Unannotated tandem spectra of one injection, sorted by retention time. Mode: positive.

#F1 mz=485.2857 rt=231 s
| Ion m/z | int |
| ----- | ----- |
| 155.1008 | 385 |
| 183.1228 | 335 |
| 208.0969 | 314 |
| 257.1950 | 436 |
| 278.1888 | 360 |
| 337.2526 | 416 |
| 404.1681 | 330 |
| 412.2879 | 999 |
| 430.2952 | 553 |
| 448.3042 | 365 |
| 448.6506 | 345 |
| 466.3181 | 745 |
| 467.3140 | 330 |
| 470.2897 | 538 |

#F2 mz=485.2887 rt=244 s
| Ion m/z | int |
| ----- | ----- |
| 158.0789 | 229 |
| 211.1432 | 231 |
| 319.2434 | 355 |
| 337.2536 | 999 |
| 338.2543 | 355 |
| 412.2833 | 882 |
| 413.2685 | 374 |
| 430.2968 | 426 |
| 431.2909 | 321 |
| 432.3012 | 245 |
| 448.3087 | 273 |
| 466.3127 | 374 |
| 470.2864 | 601 |
| 485.2870 | 523 |

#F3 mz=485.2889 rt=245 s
| Ion m/z | int |
| ----- | ----- |
| 158.0825 | 422 |
| 209.1330 | 247 |
| 227.1414 | 263 |
| 319.2395 | 361 |
| 337.2522 | 545 |
| 338.2640 | 292 |
| 412.2811 | 999 |
| 413.2777 | 821 |
| 430.2963 | 786 |
| 431.2918 | 311 |
| 448.2999 | 436 |
| 466.3174 | 991 |
| 470.2901 | 550 |
| 485.2889 | 973 |

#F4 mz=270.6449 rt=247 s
| Ion m/z | int |
| ----- | ----- |
| 140.0466 | 176 |
| 140.0819 | 204 |
| 162.1308 | 154 |
| 166.0699 | 200 |
| 181.0937 | 259 |
| 188.0891 | 179 |
| 204.0911 | 200 |
| 211.0904 | 182 |
| 222.1373 | 176 |
| 233.1429 | 200 |
| 235.1332 | 182 |
| 244.1343 | 166 |
| 253.1357 | 435 |
| 262.1388 | 999 |

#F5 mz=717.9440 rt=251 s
| Ion m/z | int |
| ----- | ----- |
| 337.2533 | 344 |
| 338.2584 | 131 |
| 412.2832 | 673 |
| 413.2867 | 346 |
| 430.2953 | 470 |
| 431.3029 | 158 |
| 448.3073 | 170 |
| 466.3149 | 542 |
| 467.3181 | 156 |
| 488.2997 | 186 |
| 504.2631 | 999 |
| 505.2685 | 276 |
| 522.2738 | 145 |
| 717.9435 | 300 |

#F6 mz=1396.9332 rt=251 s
| Ion m/z | int |
| ----- | ----- |
| 412.2855 | 301 |
| 413.2887 | 90 |
| 430.2950 | 521 |
| 431.2983 | 182 |
| 448.3058 | 403 |
| 449.3076 | 120 |
| 466.3159 | 999 |
| 467.3175 | 181 |
| 468.3252 | 56 |
| 931.6238 | 556 |
| 932.6285 | 399 |
| 933.6310 | 92 |
| 934.6304 | 38 |
| 1396.9292 | 68 |

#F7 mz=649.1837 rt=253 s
| Ion m/z | int |
| ----- | ----- |
| 351.1689 | 67 |
| 473.1475 | 64 |
| 474.1582 | 83 |
| 517.1392 | 391 |
| 518.1450 | 120 |
| 519.1505 | 98 |
| 544.1721 | 62 |
| 587.1808 | 67 |
| 591.1619 | 62 |
| 604.1997 | 95 |
| 605.2066 | 81 |
| 631.1637 | 74 |
| 632.1929 | 64 |
| 649.1850 | 999 |

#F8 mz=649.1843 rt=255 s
| Ion m/z | int |
| ----- | ----- |
| 140.1124 | 49 |
| 225.1242 | 60 |
| 329.1292 | 44 |
| 473.1475 | 82 |
| 474.1548 | 51 |
| 515.1558 | 44 |
| 517.1434 | 238 |
| 518.1487 | 135 |
| 531.1530 | 61 |
| 587.1832 | 103 |
| 590.1696 | 75 |
| 592.1841 | 53 |
| 604.1744 | 50 |
| 649.1854 | 999 |

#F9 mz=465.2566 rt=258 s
| Ion m/z | int |
| ----- | ----- |
| 95.0851 | 105 |
| 133.1045 | 74 |
| 196.1315 | 164 |
| 209.1364 | 77 |
| 221.1142 | 77 |
| 301.1629 | 82 |
| 319.2414 | 84 |
| 337.2529 | 90 |
| 412.2864 | 293 |
| 413.2859 | 145 |
| 430.2895 | 119 |
| 431.2906 | 82 |
| 462.7750 | 79 |
| 465.2564 | 999 |

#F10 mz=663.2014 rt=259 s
| Ion m/z | int |
| ----- | ----- |
| 512.1293 | 29 |
| 517.1389 | 194 |
| 518.1481 | 77 |
| 519.1454 | 40 |
| 544.1666 | 53 |
| 545.1707 | 36 |
| 546.1685 | 36 |
| 575.1591 | 27 |
| 587.1942 | 40 |
| 590.1708 | 56 |
| 613.1694 | 27 |
| 632.1780 | 30 |
| 645.1885 | 55 |
| 663.1999 | 999 |

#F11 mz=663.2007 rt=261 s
| Ion m/z | int |
| ----- | ----- |
| 381.0344 | 24 |
| 473.1543 | 30 |
| 474.1526 | 32 |
| 514.1463 | 31 |
| 517.1422 | 131 |
| 518.1445 | 96 |
| 544.1689 | 31 |
| 545.1729 | 55 |
| 575.1485 | 24 |
| 590.1761 | 36 |
| 603.1870 | 25 |
| 604.1912 | 64 |
| 645.1821 | 26 |
| 663.2008 | 999 |

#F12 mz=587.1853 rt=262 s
| Ion m/z | int |
| ----- | ----- |
| 259.0061 | 26 |
| 365.2529 | 29 |
| 485.1169 | 114 |
| 486.1174 | 46 |
| 486.1609 | 120 |
| 487.1171 | 38 |
| 487.1633 | 66 |
| 499.1302 | 217 |
| 500.1367 | 79 |
| 514.0495 | 25 |
| 514.1517 | 50 |
| 571.8736 | 24 |
| 585.2800 | 28 |
| 587.1843 | 999 |

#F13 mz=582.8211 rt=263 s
| Ion m/z | int |
| ----- | ----- |
| 134.0938 | 333 |
| 140.1098 | 595 |
| 150.0883 | 772 |
| 291.9377 | 418 |
| 309.1848 | 340 |
| 355.1289 | 390 |
| 486.1561 | 340 |
| 492.4347 | 418 |
| 493.7831 | 390 |
| 499.1197 | 794 |
| 517.3188 | 999 |
| 517.8257 | 468 |
| 518.8222 | 447 |
| 580.2940 | 510 |

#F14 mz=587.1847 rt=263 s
| Ion m/z | int |
| ----- | ----- |
| 132.0670 | 41 |
| 249.1524 | 47 |
| 402.7732 | 42 |
| 485.1128 | 140 |
| 486.1602 | 202 |
| 487.1606 | 41 |
| 499.1310 | 96 |
| 500.1330 | 56 |
| 514.1600 | 111 |
| 515.1541 | 67 |
| 527.1503 | 48 |
| 573.1664 | 45 |
| 585.1665 | 88 |
| 587.1832 | 999 |

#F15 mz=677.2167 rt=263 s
| Ion m/z | int |
| ----- | ----- |
| 313.1188 | 58 |
| 517.1377 | 227 |
| 518.1527 | 79 |
| 590.1722 | 133 |
| 603.1685 | 67 |
| 604.1747 | 117 |
| 605.1859 | 136 |
| 614.1724 | 60 |
| 649.1826 | 102 |
| 650.1897 | 75 |
| 659.2089 | 141 |
| 675.2119 | 70 |
| 675.3432 | 64 |
| 677.2140 | 999 |

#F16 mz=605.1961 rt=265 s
| Ion m/z | int |
| ----- | ----- |
| 121.0658 | 42 |
| 155.1056 | 58 |
| 281.1643 | 36 |
| 428.1100 | 42 |
| 460.1407 | 56 |
| 473.1523 | 485 |
| 474.1594 | 112 |
| 503.1215 | 63 |
| 517.1450 | 85 |
| 590.1689 | 43 |
| 593.3071 | 42 |
| 593.8886 | 45 |
| 603.1759 | 147 |
| 605.1945 | 999 |

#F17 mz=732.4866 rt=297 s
| Ion m/z | int |
| ----- | ----- |
| 268.1926 | 104 |
| 269.1880 | 53 |
| 403.2576 | 47 |
| 437.1833 | 109 |
| 465.2909 | 65 |
| 529.3654 | 47 |
| 530.3744 | 47 |
| 545.3708 | 76 |
| 599.4451 | 142 |
| 602.0049 | 66 |
| 643.4387 | 420 |
| 644.4416 | 118 |
| 646.4429 | 53 |
| 732.4867 | 999 |

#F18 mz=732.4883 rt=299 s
| Ion m/z | int |
| ----- | ----- |
| 263.1744 | 81 |
| 268.1933 | 110 |
| 290.1718 | 59 |
| 381.2824 | 113 |
| 403.2628 | 54 |
| 437.1987 | 183 |
| 438.1983 | 77 |
| 545.3643 | 115 |
| 643.4433 | 150 |
| 730.3990 | 78 |
| 732.4855 | 999 |

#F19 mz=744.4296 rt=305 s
| Ion m/z | int |
| ----- | ----- |
| 317.1739 | 68 |
| 320.7878 | 77 |
| 397.1949 | 80 |
| 437.1929 | 254 |
| 438.2007 | 52 |
| 470.2706 | 45 |
| 740.4587 | 46 |
| 742.4069 | 49 |
| 744.4268 | 999 |

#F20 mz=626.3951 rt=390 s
| Ion m/z | int |
| ----- | ----- |
| 146.0764 | 262 |
| 310.3449 | 249 |
| 458.1230 | 262 |
| 465.2215 | 339 |
| 476.2513 | 257 |
| 494.2702 | 232 |
| 516.0180 | 249 |
| 538.2573 | 515 |
| 539.2627 | 197 |
| 551.2544 | 296 |
| 580.3057 | 223 |
| 581.3102 | 609 |
| 582.3157 | 326 |
| 626.3973 | 999 |

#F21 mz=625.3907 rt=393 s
| Ion m/z | int |
| ----- | ----- |
| 417.3681 | 72 |
| 421.2388 | 112 |
| 436.2758 | 73 |
| 476.2616 | 63 |
| 494.2616 | 125 |
| 538.2552 | 202 |
| 540.2537 | 69 |
| 551.2582 | 228 |
| 553.2726 | 111 |
| 579.2935 | 76 |
| 580.2966 | 70 |
| 581.3087 | 238 |
| 582.3126 | 170 |
| 625.3903 | 999 |

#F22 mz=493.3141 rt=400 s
| Ion m/z | int |
| ----- | ----- |
| 140.0041 | 53 |
| 243.1209 | 35 |
| 303.0171 | 63 |
| 352.8477 | 61 |
| 490.3770 | 47 |
| 493.3134 | 999 |

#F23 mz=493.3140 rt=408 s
| Ion m/z | int |
| ----- | ----- |
| 142.0636 | 117 |
| 216.0844 | 82 |
| 259.1199 | 50 |
| 300.1813 | 79 |
| 341.1301 | 74 |
| 493.3125 | 999 |

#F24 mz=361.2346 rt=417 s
| Ion m/z | int |
| ----- | ----- |
| 92.0622 | 43 |
| 161.1300 | 41 |
| 260.9435 | 44 |
| 339.7289 | 49 |
| 361.2338 | 999 |

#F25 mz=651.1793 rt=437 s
| Ion m/z | int |
| ----- | ----- |
| 341.1541 | 999 |
| 342.1678 | 230 |
| 385.1414 | 255 |
| 399.1736 | 411 |
| 423.1005 | 371 |
| 424.0955 | 204 |
| 433.2201 | 192 |
| 511.2704 | 343 |
| 573.2709 | 257 |
| 591.1937 | 426 |
| 592.1893 | 197 |
| 593.1935 | 532 |
| 594.2141 | 182 |
| 609.2091 | 212 |

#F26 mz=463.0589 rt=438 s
| Ion m/z | int |
| ----- | ----- |
| 134.0962 | 747 |
| 143.0266 | 229 |
| 171.0203 | 105 |
| 179.0023 | 455 |
| 180.9991 | 291 |
| 188.0524 | 300 |
| 206.9963 | 290 |
| 208.9956 | 236 |
| 219.0952 | 999 |
| 220.0958 | 167 |
| 242.9738 | 358 |
| 244.9715 | 390 |
| 245.9739 | 88 |
| 246.9681 | 122 |

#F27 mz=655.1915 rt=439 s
| Ion m/z | int |
| ----- | ----- |
| 109.0710 | 90 |
| 299.0285 | 70 |
| 341.1586 | 288 |
| 342.1597 | 134 |
| 399.1727 | 134 |
| 511.2687 | 145 |
| 529.2783 | 186 |
| 573.2744 | 134 |
| 591.1968 | 187 |
| 592.2094 | 85 |
| 593.1882 | 154 |
| 594.2084 | 74 |
| 653.1925 | 668 |
| 655.1917 | 999 |

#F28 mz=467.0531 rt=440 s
| Ion m/z | int |
| ----- | ----- |
| 134.0955 | 634 |
| 135.0998 | 233 |
| 143.0270 | 219 |
| 145.0217 | 196 |
| 180.9991 | 403 |
| 182.9954 | 322 |
| 188.0514 | 137 |
| 208.9951 | 327 |
| 219.0950 | 999 |
| 220.0945 | 471 |
| 221.0887 | 157 |
| 244.9712 | 240 |
| 246.9686 | 538 |
| 248.9628 | 228 |

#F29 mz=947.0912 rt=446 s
| Ion m/z | int |
| ----- | ----- |
| 389.0972 | 85 |
| 429.0858 | 81 |
| 447.0668 | 729 |
| 448.0702 | 230 |
| 449.0658 | 547 |
| 450.0629 | 134 |
| 451.0571 | 129 |
| 452.0675 | 66 |
| 483.0442 | 962 |
| 484.0445 | 477 |
| 485.0421 | 999 |
| 486.0418 | 323 |
| 487.0370 | 441 |
| 943.9933 | 84 |

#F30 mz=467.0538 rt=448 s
| Ion m/z | int |
| ----- | ----- |
| 134.0960 | 679 |
| 135.0995 | 195 |
| 145.0221 | 178 |
| 180.9983 | 296 |
| 182.0002 | 173 |
| 182.9960 | 161 |
| 188.0531 | 165 |
| 208.9933 | 225 |
| 210.9861 | 146 |
| 219.0940 | 999 |
| 220.0972 | 270 |
| 221.0914 | 178 |
| 244.9722 | 316 |
| 246.9680 | 609 |

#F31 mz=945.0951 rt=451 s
| Ion m/z | int |
| ----- | ----- |
| 389.1103 | 68 |
| 391.1089 | 56 |
| 447.0678 | 777 |
| 448.0701 | 170 |
| 449.0646 | 683 |
| 450.0674 | 192 |
| 451.0648 | 149 |
| 483.0409 | 759 |
| 484.0458 | 220 |
| 485.0409 | 999 |
| 486.0429 | 214 |
| 486.8952 | 51 |
| 487.0378 | 233 |
| 655.1934 | 38 |

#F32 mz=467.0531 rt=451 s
| Ion m/z | int |
| ----- | ----- |
| 134.0963 | 721 |
| 135.0987 | 175 |
| 145.0238 | 207 |
| 180.9982 | 449 |
| 182.9975 | 249 |
| 188.0509 | 367 |
| 208.9949 | 323 |
| 210.9926 | 204 |
| 219.0946 | 999 |
| 220.0983 | 360 |
| 221.0937 | 281 |
| 244.9716 | 461 |
| 246.9675 | 961 |
| 465.0562 | 185 |

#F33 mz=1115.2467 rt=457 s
| Ion m/z | int |
| ----- | ----- |
| 341.1547 | 191 |
| 447.0639 | 880 |
| 449.0608 | 500 |
| 450.0657 | 172 |
| 483.0428 | 876 |
| 484.0453 | 264 |
| 485.0409 | 729 |
| 487.0401 | 405 |
| 529.2765 | 130 |
| 573.2652 | 151 |
| 653.1956 | 999 |
| 654.1940 | 272 |
| 655.1908 | 545 |
| 656.1971 | 413 |

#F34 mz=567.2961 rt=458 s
| Ion m/z | int |
| ----- | ----- |
| 175.0771 | 69 |
| 189.0477 | 73 |
| 244.1163 | 72 |
| 381.0775 | 69 |
| 396.1238 | 80 |
| 407.2163 | 112 |
| 421.2400 | 87 |
| 422.2387 | 57 |
| 436.3259 | 84 |
| 479.2431 | 109 |
| 494.2740 | 70 |
| 565.2383 | 56 |
| 565.2944 | 68 |
| 567.2969 | 999 |

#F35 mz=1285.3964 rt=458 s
| Ion m/z | int |
| ----- | ----- |
| 341.1554 | 90 |
| 511.2754 | 64 |
| 529.2739 | 134 |
| 573.2665 | 188 |
| 574.2700 | 63 |
| 591.1929 | 70 |
| 593.1926 | 132 |
| 611.1995 | 75 |
| 653.1954 | 999 |
| 654.1985 | 352 |
| 655.1915 | 667 |
| 656.1964 | 348 |
| 657.1967 | 68 |
| 658.1824 | 61 |

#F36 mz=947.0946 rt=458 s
| Ion m/z | int |
| ----- | ----- |
| 238.0334 | 94 |
| 425.0914 | 93 |
| 447.0659 | 999 |
| 448.0714 | 219 |
| 449.0640 | 632 |
| 450.0664 | 205 |
| 451.0618 | 252 |
| 483.0433 | 843 |
| 484.0494 | 320 |
| 485.0409 | 998 |
| 486.0451 | 324 |
| 487.0371 | 344 |
| 488.0381 | 100 |
| 489.0235 | 106 |

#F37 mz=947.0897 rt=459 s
| Ion m/z | int |
| ----- | ----- |
| 219.0988 | 67 |
| 447.0649 | 831 |
| 448.0729 | 252 |
| 449.0644 | 492 |
| 449.1708 | 55 |
| 450.0715 | 99 |
| 451.0611 | 108 |
| 483.0434 | 642 |
| 484.0465 | 146 |
| 485.0393 | 999 |
| 486.0415 | 294 |
| 487.0409 | 270 |
| 488.0394 | 176 |
| 489.0338 | 76 |

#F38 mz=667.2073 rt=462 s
| Ion m/z | int |
| ----- | ----- |
| 111.0815 | 76 |
| 153.0540 | 130 |
| 337.1714 | 92 |
| 355.1709 | 999 |
| 356.1824 | 205 |
| 423.1063 | 158 |
| 447.2348 | 84 |
| 525.2802 | 153 |
| 605.2065 | 480 |
| 606.2110 | 204 |
| 607.2072 | 465 |
| 608.2105 | 79 |
| 624.2251 | 83 |
| 667.2075 | 909 |

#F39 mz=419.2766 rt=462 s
| Ion m/z | int |
| ----- | ----- |
| 97.0252 | 69 |
| 111.0813 | 111 |
| 132.0947 | 70 |
| 134.1069 | 53 |
| 135.0459 | 80 |
| 153.0529 | 350 |
| 161.1325 | 103 |
| 185.0007 | 90 |
| 211.0153 | 50 |
| 269.0501 | 77 |
| 271.0993 | 55 |
| 345.0797 | 52 |
| 394.7239 | 52 |
| 419.2792 | 999 |

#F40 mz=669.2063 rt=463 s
| Ion m/z | int |
| ----- | ----- |
| 271.0437 | 63 |
| 355.1714 | 502 |
| 356.1733 | 153 |
| 447.2340 | 142 |
| 525.2832 | 100 |
| 526.2867 | 72 |
| 605.2089 | 196 |
| 606.2136 | 97 |
| 607.2045 | 307 |
| 608.2062 | 144 |
| 644.1969 | 81 |
| 645.2143 | 89 |
| 667.2081 | 999 |
| 669.2059 | 931 |

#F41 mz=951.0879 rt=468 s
| Ion m/z | int |
| ----- | ----- |
| 390.1525 | 55 |
| 447.0621 | 467 |
| 448.0674 | 114 |
| 449.0641 | 887 |
| 450.0655 | 286 |
| 451.0608 | 304 |
| 452.0616 | 71 |
| 483.0429 | 243 |
| 484.0467 | 213 |
| 485.0407 | 999 |
| 486.0443 | 477 |
| 487.0369 | 782 |
| 488.0414 | 209 |
| 489.0358 | 114 |

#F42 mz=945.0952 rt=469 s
| Ion m/z | int |
| ----- | ----- |
| 389.1067 | 29 |
| 391.1090 | 27 |
| 447.0676 | 918 |
| 448.0716 | 220 |
| 449.0656 | 743 |
| 450.0661 | 143 |
| 451.0603 | 90 |
| 452.0605 | 30 |
| 483.0431 | 902 |
| 484.0459 | 189 |
| 485.0406 | 999 |
| 486.0429 | 195 |
| 487.0384 | 300 |
| 488.0416 | 53 |

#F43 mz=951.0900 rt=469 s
| Ion m/z | int |
| ----- | ----- |
| 389.1157 | 51 |
| 447.0668 | 364 |
| 448.0681 | 190 |
| 449.0641 | 999 |
| 450.0659 | 254 |
| 451.0627 | 322 |
| 452.0645 | 86 |
| 483.0430 | 225 |
| 484.0450 | 132 |
| 485.0418 | 897 |
| 486.0450 | 269 |
| 487.0380 | 655 |
| 488.0396 | 213 |
| 489.0377 | 105 |

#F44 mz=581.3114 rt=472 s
| Ion m/z | int |
| ----- | ----- |
| 206.9933 | 72 |
| 421.2390 | 91 |
| 423.2512 | 64 |
| 447.0658 | 183 |
| 448.0660 | 83 |
| 479.2466 | 111 |
| 480.2462 | 78 |
| 483.0425 | 78 |
| 485.0385 | 145 |
| 493.2524 | 72 |
| 494.2657 | 102 |
| 553.2783 | 166 |
| 567.6249 | 60 |
| 581.3087 | 999 |

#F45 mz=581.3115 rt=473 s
| Ion m/z | int |
| ----- | ----- |
| 421.2387 | 185 |
| 422.2425 | 134 |
| 449.0536 | 60 |
| 463.2753 | 65 |
| 465.2265 | 50 |
| 483.0409 | 81 |
| 493.2596 | 85 |
| 494.2655 | 77 |
| 495.2704 | 57 |
| 507.2669 | 49 |
| 552.2703 | 60 |
| 553.2804 | 232 |
| 554.2856 | 54 |
| 581.3112 | 999 |

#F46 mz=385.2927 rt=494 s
| Ion m/z | int |
| ----- | ----- |
| 79.0685 | 78 |
| 97.0494 | 57 |
| 97.0650 | 57 |
| 125.0587 | 50 |
| 139.0085 | 70 |
| 157.0918 | 53 |
| 177.0090 | 57 |
| 243.9857 | 57 |
| 247.1209 | 61 |
| 252.0412 | 83 |
| 342.1082 | 66 |
| 351.0976 | 50 |
| 383.2145 | 80 |
| 385.2920 | 999 |

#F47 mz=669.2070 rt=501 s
| Ion m/z | int |
| ----- | ----- |
| 337.1587 | 97 |
| 355.1698 | 241 |
| 363.1671 | 97 |
| 525.2794 | 164 |
| 543.2863 | 201 |
| 587.2760 | 181 |
| 588.2843 | 226 |
| 605.2089 | 212 |
| 606.2083 | 107 |
| 607.2123 | 303 |
| 608.2075 | 119 |
| 667.2064 | 665 |
| 667.4683 | 97 |
| 669.2054 | 999 |

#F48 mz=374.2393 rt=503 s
| Ion m/z | int |
| ----- | ----- |
| 124.1268 | 311 |
| 137.0583 | 226 |
| 148.1123 | 487 |
| 157.0886 | 356 |
| 175.0134 | 271 |
| 193.1331 | 286 |
| 249.1873 | 216 |
| 277.1799 | 598 |
| 351.2995 | 291 |
| 374.2412 | 999 |

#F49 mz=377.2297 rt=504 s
| Ion m/z | int |
| ----- | ----- |
| 145.1054 | 31 |
| 155.0042 | 46 |
| 164.1048 | 48 |
| 217.0564 | 52 |
| 309.1642 | 38 |
| 316.1672 | 63 |
| 319.1826 | 39 |
| 345.9817 | 50 |
| 347.1739 | 47 |
| 374.2267 | 31 |
| 374.2689 | 56 |
| 375.2545 | 48 |
| 377.2306 | 999 |

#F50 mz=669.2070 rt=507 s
| Ion m/z | int |
| ----- | ----- |
| 211.0927 | 94 |
| 355.1715 | 624 |
| 399.1818 | 130 |
| 448.2441 | 102 |
| 525.2811 | 185 |
| 526.2810 | 108 |
| 543.2906 | 207 |
| 544.3101 | 125 |
| 587.2830 | 155 |
| 605.2051 | 246 |
| 607.2062 | 334 |
| 608.2079 | 132 |
| 667.2050 | 999 |
| 669.2095 | 864 |

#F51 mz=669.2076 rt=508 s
| Ion m/z | int |
| ----- | ----- |
| 355.1721 | 535 |
| 356.1757 | 160 |
| 399.1785 | 120 |
| 447.2317 | 118 |
| 525.2805 | 202 |
| 526.2830 | 102 |
| 543.2946 | 178 |
| 587.2855 | 121 |
| 605.2056 | 312 |
| 606.2120 | 114 |
| 607.2067 | 374 |
| 608.2100 | 116 |
| 667.2064 | 822 |
| 669.2075 | 999 |

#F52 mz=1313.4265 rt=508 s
| Ion m/z | int |
| ----- | ----- |
| 355.1698 | 59 |
| 399.1734 | 40 |
| 423.0979 | 68 |
| 543.2859 | 66 |
| 587.2816 | 59 |
| 605.2095 | 73 |
| 607.2043 | 63 |
| 624.2178 | 37 |
| 667.2085 | 923 |
| 668.2104 | 381 |
| 669.2078 | 999 |
| 670.2103 | 291 |
| 671.2085 | 157 |
| 1313.4181 | 38 |

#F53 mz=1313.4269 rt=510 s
| Ion m/z | int |
| ----- | ----- |
| 355.1695 | 37 |
| 421.1042 | 25 |
| 423.0994 | 35 |
| 543.2925 | 43 |
| 587.2804 | 66 |
| 588.2859 | 33 |
| 605.2082 | 75 |
| 607.2037 | 61 |
| 625.2150 | 25 |
| 667.2095 | 999 |
| 668.2117 | 361 |
| 669.2067 | 968 |
| 670.2100 | 329 |
| 671.2188 | 76 |

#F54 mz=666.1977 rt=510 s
| Ion m/z | int |
| ----- | ----- |
| 355.1727 | 977 |
| 356.1785 | 323 |
| 399.1768 | 308 |
| 423.0975 | 833 |
| 424.1014 | 275 |
| 447.2295 | 286 |
| 525.2844 | 431 |
| 543.2945 | 630 |
| 544.2953 | 276 |
| 587.2798 | 445 |
| 605.2073 | 999 |
| 606.2059 | 279 |
| 607.2048 | 911 |
| 608.2075 | 316 |

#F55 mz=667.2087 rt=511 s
| Ion m/z | int |
| ----- | ----- |
| 229.1053 | 109 |
| 355.1724 | 290 |
| 381.2234 | 120 |
| 399.1733 | 121 |
| 423.1009 | 128 |
| 525.2820 | 234 |
| 543.2893 | 239 |
| 544.3018 | 90 |
| 587.2839 | 154 |
| 605.2081 | 156 |
| 606.2166 | 118 |
| 607.2033 | 279 |
| 608.2105 | 99 |
| 667.2098 | 999 |

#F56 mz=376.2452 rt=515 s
| Ion m/z | int |
| ----- | ----- |
| 119.0895 | 42 |
| 213.1449 | 64 |
| 264.1242 | 39 |
| 277.0885 | 49 |
| 288.2392 | 52 |
| 303.1392 | 38 |
| 309.1696 | 32 |
| 316.2155 | 37 |
| 374.2467 | 148 |
| 376.2460 | 999 |

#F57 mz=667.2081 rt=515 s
| Ion m/z | int |
| ----- | ----- |
| 161.1324 | 109 |
| 337.1767 | 173 |
| 355.1770 | 397 |
| 356.1699 | 136 |
| 399.1817 | 137 |
| 423.0840 | 195 |
| 525.2762 | 340 |
| 531.2583 | 118 |
| 543.2925 | 226 |
| 587.2846 | 203 |
| 588.2790 | 153 |
| 605.2028 | 186 |
| 607.2009 | 184 |
| 667.2114 | 999 |

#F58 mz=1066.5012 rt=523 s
| Ion m/z | int |
| ----- | ----- |
| 337.1754 | 39 |
| 399.1679 | 32 |
| 420.2871 | 999 |
| 421.2897 | 385 |
| 422.2952 | 72 |
| 427.3064 | 36 |
| 543.2906 | 81 |
| 605.2004 | 33 |
| 607.1985 | 42 |
| 667.2066 | 83 |
| 668.2116 | 53 |
| 669.2100 | 217 |
| 670.2160 | 55 |
| 671.2150 | 35 |

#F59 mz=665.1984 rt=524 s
| Ion m/z | int |
| ----- | ----- |
| 271.0515 | 323 |
| 355.1732 | 999 |
| 356.1748 | 254 |
| 399.1777 | 366 |
| 421.1000 | 389 |
| 422.1032 | 247 |
| 423.0978 | 626 |
| 525.2830 | 716 |
| 543.2917 | 926 |
| 544.2949 | 306 |
| 587.2839 | 522 |
| 605.2065 | 415 |
| 606.2106 | 206 |
| 607.2054 | 396 |

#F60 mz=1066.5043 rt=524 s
| Ion m/z | int |
| ----- | ----- |
| 420.2874 | 999 |
| 421.2116 | 26 |
| 421.2911 | 292 |
| 422.2939 | 44 |
| 423.2021 | 42 |
| 543.2889 | 26 |
| 544.2903 | 26 |
| 587.2800 | 81 |
| 588.2838 | 26 |
| 605.1962 | 43 |
| 667.2092 | 144 |
| 668.2072 | 51 |
| 669.2061 | 128 |
| 670.2162 | 66 |

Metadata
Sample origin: Cyanobacteria
Acquired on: maXis
Preparation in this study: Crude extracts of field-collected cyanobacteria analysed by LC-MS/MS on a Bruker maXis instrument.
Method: maXis LC-MS/MS
Material: field-collected marine cyanobacteria crude extract
Dataset: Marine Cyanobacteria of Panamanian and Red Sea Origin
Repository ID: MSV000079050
